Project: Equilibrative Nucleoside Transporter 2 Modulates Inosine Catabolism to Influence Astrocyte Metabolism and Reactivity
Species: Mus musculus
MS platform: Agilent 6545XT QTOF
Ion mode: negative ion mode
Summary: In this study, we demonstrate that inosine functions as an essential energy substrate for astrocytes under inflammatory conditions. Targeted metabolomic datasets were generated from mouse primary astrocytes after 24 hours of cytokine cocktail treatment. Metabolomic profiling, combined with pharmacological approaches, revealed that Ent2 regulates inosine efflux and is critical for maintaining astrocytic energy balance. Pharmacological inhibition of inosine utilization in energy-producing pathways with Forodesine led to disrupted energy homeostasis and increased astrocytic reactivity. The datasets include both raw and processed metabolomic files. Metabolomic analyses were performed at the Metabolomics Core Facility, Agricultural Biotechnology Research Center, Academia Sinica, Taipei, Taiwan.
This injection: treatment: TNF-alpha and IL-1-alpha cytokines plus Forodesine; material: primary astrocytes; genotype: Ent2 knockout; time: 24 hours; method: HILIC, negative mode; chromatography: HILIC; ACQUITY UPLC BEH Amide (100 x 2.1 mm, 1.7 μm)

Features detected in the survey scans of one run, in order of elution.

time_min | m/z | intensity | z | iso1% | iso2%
11.21 | 404.1 | 2.8e2 | - | - | -
11.22 | 80.9 | 2.8e2 | - | - | -
11.23 | 622.8 | 3.5e2 | - | - | -
11.23 | 85.0 | 3.3e2 | - | - | -
11.24 | 463.4 | 3.3e2 | - | - | -
11.24 | 434.1 | 3.3e2 | - | - | -
11.25 | 484.4 | 3.5e2 | - | - | -
11.28 | 381.7 | 3.4e2 | - | - | -
11.29 | 360.9 | 3.5e2 | - | - | -
11.30 | 483.1 | 3.3e2 | - | - | -
11.31 | 471.2 | 3.5e2 | - | - | -
11.31 | 445.0 | 2.5e2 | - | - | -
11.32 | 312.1 | 3.3e2 | - | - | -
11.32 | 462.6 | 3.2e2 | - | - | -
11.33 | 97.0 | 3.3e2 | - | - | -
11.33 | 234.9 | 3.3e2 | - | - | -
11.38 | 617.5 | 2.4e2 | - | - | -
11.39 | 411.1 | 3.3e2 | - | - | -
11.40 | 457.1 | 3.0e2 | - | - | -
11.41 | 623.4 | 3.2e2 | - | - | -
11.41 | 80.9 | 3.0e2 | - | - | -
11.41 | 423.1 | 2.8e2 | - | - | -
11.42 | 550.8 | 3.6e2 | - | - | -
11.42 | 451.6 | 3.4e2 | - | - | -
11.44 | 622.8 | 3.6e2 | - | - | -
11.45 | 338.9 | 3.2e2 | - | - | -
11.46 | 495.1 | 2.7e2 | - | - | -
11.47 | 451.8 | 2.8e2 | - | - | -
11.48 | 445.1 | 3.5e2 | - | - | -
11.48 | 329.1 | 2.7e2 | - | - | -
11.49 | 426.6 | 3.6e2 | - | - | -
11.50 | 478.4 | 2.9e2 | - | - | -
11.50 | 259.1 | 2.3e2 | - | - | -
11.52 | 471.1 | 2.6e2 | - | - | -
11.52 | 396.1 | 2.5e2 | - | - | -
11.53 | 391.1 | 3.0e2 | - | - | -
11.54 | 352.4 | 3.4e2 | - | - | -
11.55 | 66.0 | 3.5e2 | - | - | -
11.55 | 474.7 | 3.0e2 | - | - | -
11.55 | 423.1 | 2.8e2 | - | - | -
11.56 | 623.4 | 2.8e2 | - | - | -
11.58 | 282.7 | 3.5e2 | - | - | -
11.58 | 411.1 | 3.4e2 | - | - | -
11.59 | 434.1 | 3.6e2 | - | - | -
11.59 | 426.6 | 3.1e2 | - | - | -
11.59 | 617.6 | 2.8e2 | - | - | -
11.63 | 396.4 | 2.7e2 | - | - | -
11.64 | 352.4 | 3.0e2 | - | - | -
11.65 | 79.0 | 3.4e2 | - | - | -
11.67 | 545.1 | 3.6e2 | - | - | -
11.68 | 304.0 | 3.2e2 | - | - | -
11.68 | 423.1 | 2.8e2 | - | - | -
11.71 | 440.6 | 2.9e2 | - | - | -
11.72 | 471.6 | 3.4e2 | - | - | -
11.73 | 544.1 | 3.5e2 | - | - | -
11.76 | 483.1 | 3.5e2 | - | - | -
11.78 | 329.1 | 2.7e2 | - | - | -
11.78 | 85.0 | 2.7e2 | - | - | -
11.79 | 423.1 | 3.0e2 | - | - | -
11.82 | 456.3 | 3.6e2 | - | - | -
11.82 | 375.1 | 2.6e2 | - | - | -
11.83 | 471.6 | 2.7e2 | - | - | -
11.84 | 237.6 | 3.3e2 | - | - | -
11.84 | 163.1 | 3.2e2 | - | - | -
11.88 | 460.1 | 3.1e2 | - | - | -
11.88 | 440.9 | 2.8e2 | - | - | -
11.88 | 79.0 | 3.5e2 | - | - | -
11.89 | 445.1 | 3.4e2 | - | - | -
11.89 | 62.0 | 3.2e2 | - | - | -
11.91 | 490.1 | 3.2e2 | - | - | -
11.94 | 255.2 | 3.0e2 | - | - | -
11.96 | 347.1 | 3.2e2 | - | - | -
11.96 | 471.4 | 2.6e2 | - | - | -
11.97 | 478.4 | 3.4e2 | - | - | -
12.00 | 62.0 | 2.8e2 | - | - | -
12.07 | 483.1 | 3.6e2 | - | - | -
12.07 | 79.0 | 3.1e2 | - | - | -
12.10 | 456.3 | 3.4e2 | - | - | -
12.12 | 608.1 | 3.2e2 | - | - | -
12.18 | 451.6 | 3.5e2 | - | - | -
12.22 | 623.1 | 2.7e2 | - | - | -
12.24 | 120.0 | 3.6e2 | - | - | -
12.25 | 80.9 | 3.6e2 | - | - | -
12.31 | 303.5 | 3.2e2 | - | - | -
12.31 | 73.0 | 3.2e2 | - | - | -
12.33 | 78.9 | 3.3e2 | - | - | -
12.34 | 78.0 | 3.3e2 | - | - | -
12.36 | 77.0 | 3.1e2 | - | - | -
12.36 | 478.4 | 3.0e2 | - | - | -
12.42 | 436.1 | 2.5e2 | - | - | -
12.46 | 477.4 | 2.7e2 | - | - | -
12.48 | 489.4 | 3.3e2 | - | - | -
12.56 | 462.6 | 2.7e2 | - | - | -
12.59 | 489.7 | 3.3e2 | - | - | -
12.62 | 120.0 | 2.7e2 | - | - | -
12.62 | 608.1 | 2.6e2 | - | - | -
12.65 | 80.9 | 3.5e2 | - | - | -
12.69 | 463.0 | 2.9e2 | - | - | -
12.71 | 372.1 | 3.1e2 | - | - | -
12.75 | 259.6 | 3.3e2 | - | - | -
